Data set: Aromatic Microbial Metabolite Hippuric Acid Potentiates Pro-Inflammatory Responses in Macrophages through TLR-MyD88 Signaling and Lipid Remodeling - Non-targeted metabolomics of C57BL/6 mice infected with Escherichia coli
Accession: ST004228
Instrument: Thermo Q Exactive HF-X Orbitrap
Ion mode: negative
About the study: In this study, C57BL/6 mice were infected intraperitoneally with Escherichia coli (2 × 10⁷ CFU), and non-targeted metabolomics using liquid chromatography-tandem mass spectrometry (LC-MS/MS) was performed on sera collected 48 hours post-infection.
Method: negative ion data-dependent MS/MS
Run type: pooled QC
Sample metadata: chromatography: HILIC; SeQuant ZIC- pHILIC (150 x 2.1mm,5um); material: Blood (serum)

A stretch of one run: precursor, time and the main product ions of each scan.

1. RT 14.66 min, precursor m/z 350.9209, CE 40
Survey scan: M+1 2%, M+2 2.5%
[174.9567, 100] [156.9461, 82] [78.9590, 23]

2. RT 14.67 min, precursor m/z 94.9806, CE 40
[77.9696, 100]

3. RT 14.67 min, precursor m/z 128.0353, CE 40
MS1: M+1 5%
[128.0354, 100] [85.2780, 39] [121.2861, 38] [111.5386, 35] [64.5000, 34]

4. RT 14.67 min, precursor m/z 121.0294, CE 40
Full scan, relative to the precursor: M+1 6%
[94.0293, 100] [71.1277, 59] [95.7912, 57] [80.0690, 57] [51.7144, 54] [70.2655, 51]

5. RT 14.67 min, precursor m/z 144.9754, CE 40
[57.2235, 100] [67.5324, 86] [65.8020, 86]

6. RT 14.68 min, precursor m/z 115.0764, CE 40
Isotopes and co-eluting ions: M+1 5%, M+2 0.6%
[99.9258, 100] [54.8478, 19] [83.4510, 16] [89.8402, 14] [73.4577, 13]

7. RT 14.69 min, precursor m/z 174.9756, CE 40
[156.9461, 100] [78.9590, 45]

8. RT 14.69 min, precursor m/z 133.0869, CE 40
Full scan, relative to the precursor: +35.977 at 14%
[88.9236, 100] [79.4381, 97] [74.1104, 93] [58.1465, 89] [123.9969, 89] [65.2523, 86]
[69.5333, 86] [56.4368, 75]

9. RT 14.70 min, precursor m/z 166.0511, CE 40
[166.0539, 100] [79.9573, 50] [136.0527, 6] [150.0104, 4] [68.9957, 4] [80.9649, 3]

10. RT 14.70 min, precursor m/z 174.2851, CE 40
[156.9460, 100] [78.9590, 42]

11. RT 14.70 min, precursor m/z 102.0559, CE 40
[102.0564, 100] [73.0295, 90] [92.0139, 58]

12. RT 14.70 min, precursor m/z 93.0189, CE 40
[65.0396, 100] [74.9907, 78] [76.9876, 56] [73.0114, 40]

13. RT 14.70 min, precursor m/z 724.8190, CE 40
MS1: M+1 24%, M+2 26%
[174.9566, 100] [372.8927, 94] [156.9459, 68] [336.8683, 26] [354.8804, 22] [548.8559, 16]
[276.8923, 13] [84.9162, 10]

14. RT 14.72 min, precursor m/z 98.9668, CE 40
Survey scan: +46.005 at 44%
[57.0343, 100] [51.3220, 58] [53.8612, 56] [95.8651, 56] [61.3436, 55] [96.2008, 54]
[77.7926, 50]

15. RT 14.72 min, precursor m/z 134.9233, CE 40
[93.0346, 100]

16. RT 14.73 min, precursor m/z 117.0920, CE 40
[99.9258, 100]

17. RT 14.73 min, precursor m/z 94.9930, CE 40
[76.9700, 100] [78.9589, 9] [94.9904, 5]

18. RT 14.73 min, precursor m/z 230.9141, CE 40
[78.9590, 100] [230.9146, 61] [212.9036, 38] [215.8537, 18] [125.1434, 5] [50.0034, 5]

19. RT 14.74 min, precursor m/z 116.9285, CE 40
[100.9260, 100] [68.4393, 7] [70.5663, 7] [52.2130, 7]

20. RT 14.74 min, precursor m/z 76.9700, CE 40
[76.9700, 100] [59.9671, 2] [59.9851, 2] [61.9637, 1]

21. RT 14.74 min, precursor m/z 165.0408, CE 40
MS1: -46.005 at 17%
[149.0095, 100] [121.0295, 24] [165.0413, 23] [74.9906, 12] [91.0220, 5]

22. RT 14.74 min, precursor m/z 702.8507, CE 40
[174.9568, 100] [156.9457, 60] [350.9205, 51] [78.9590, 21] [311.9008, 16] [684.0815, 14]
[263.2411, 14] [559.5095, 14] [665.6440, 13] [65.0119, 13] [513.1676, 13] [158.9046, 12]
[60.9893, 11]

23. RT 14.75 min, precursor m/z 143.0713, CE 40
[75.7931, 100] [71.8614, 98] [55.7669, 88] [90.7373, 87]

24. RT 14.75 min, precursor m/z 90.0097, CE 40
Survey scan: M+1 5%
[90.0097, 100]

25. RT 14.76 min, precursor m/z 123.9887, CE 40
[113.1399, 100] [89.9197, 97] [59.0798, 96] [78.9590, 95] [95.9607, 93] [122.1095, 89]
[76.0055, 89] [121.8709, 88] [61.9791, 85] [57.0684, 82] [115.8643, 82] [50.0426, 81]
[71.8998, 79] [50.0399, 75] [61.0367, 75] [50.0312, 72] [52.9676, 66]

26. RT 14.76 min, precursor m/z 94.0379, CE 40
[94.0378, 100] [76.9700, 10] [66.0346, 5] [66.0426, 3]

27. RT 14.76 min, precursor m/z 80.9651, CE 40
[80.9652, 100] [78.9590, 47]

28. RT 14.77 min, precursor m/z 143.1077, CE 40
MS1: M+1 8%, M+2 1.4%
[99.9256, 100] [64.7577, 66] [121.7694, 63]

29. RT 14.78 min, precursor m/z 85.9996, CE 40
[85.9995, 100] [52.8145, 11]

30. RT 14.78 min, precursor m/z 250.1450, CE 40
[250.1451, 100] [78.9590, 20] [231.8751, 13] [178.0509, 10] [216.8511, 8] [232.8724, 7]
[217.8490, 5] [218.1189, 4] [244.8571, 3] [179.0600, 3] [54.9170, 3] [234.1118, 2]
[57.0297, 2]

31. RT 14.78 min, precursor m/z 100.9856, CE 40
[64.3091, 100] [73.1761, 100] [70.9548, 92]

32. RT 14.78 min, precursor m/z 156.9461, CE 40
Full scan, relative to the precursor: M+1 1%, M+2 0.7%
[78.9590, 100] [156.9461, 80]

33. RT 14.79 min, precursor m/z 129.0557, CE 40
[111.8202, 100] [89.7413, 97] [66.5423, 91] [72.0322, 89] [96.4274, 89] [81.2670, 88]
[58.1311, 83]

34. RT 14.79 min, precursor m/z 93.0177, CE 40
[65.0396, 100] [74.9907, 86] [76.9876, 57] [73.0114, 27]

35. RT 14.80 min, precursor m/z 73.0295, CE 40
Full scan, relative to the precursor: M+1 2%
[73.0294, 100]

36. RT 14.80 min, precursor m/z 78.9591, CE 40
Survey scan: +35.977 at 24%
[78.9590, 100] [78.9189, 2]

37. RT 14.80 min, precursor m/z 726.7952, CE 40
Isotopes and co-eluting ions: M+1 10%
[374.8674, 100] [356.8558, 48] [550.8322, 19] [278.8698, 18] [276.8898, 10] [156.9464, 9]
[338.8578, 7] [78.9589, 6]

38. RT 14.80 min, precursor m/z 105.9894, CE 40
[59.9963, 100] [78.9589, 39] [83.7545, 21] [67.3490, 20] [103.3337, 19] [69.6612, 16]
[54.4415, 15]

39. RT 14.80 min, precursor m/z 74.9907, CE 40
[59.9671, 100] [74.9898, 96] [74.9941, 49] [73.0291, 4]

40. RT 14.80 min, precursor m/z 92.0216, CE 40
[75.9902, 100] [74.9907, 16] [92.0210, 9]
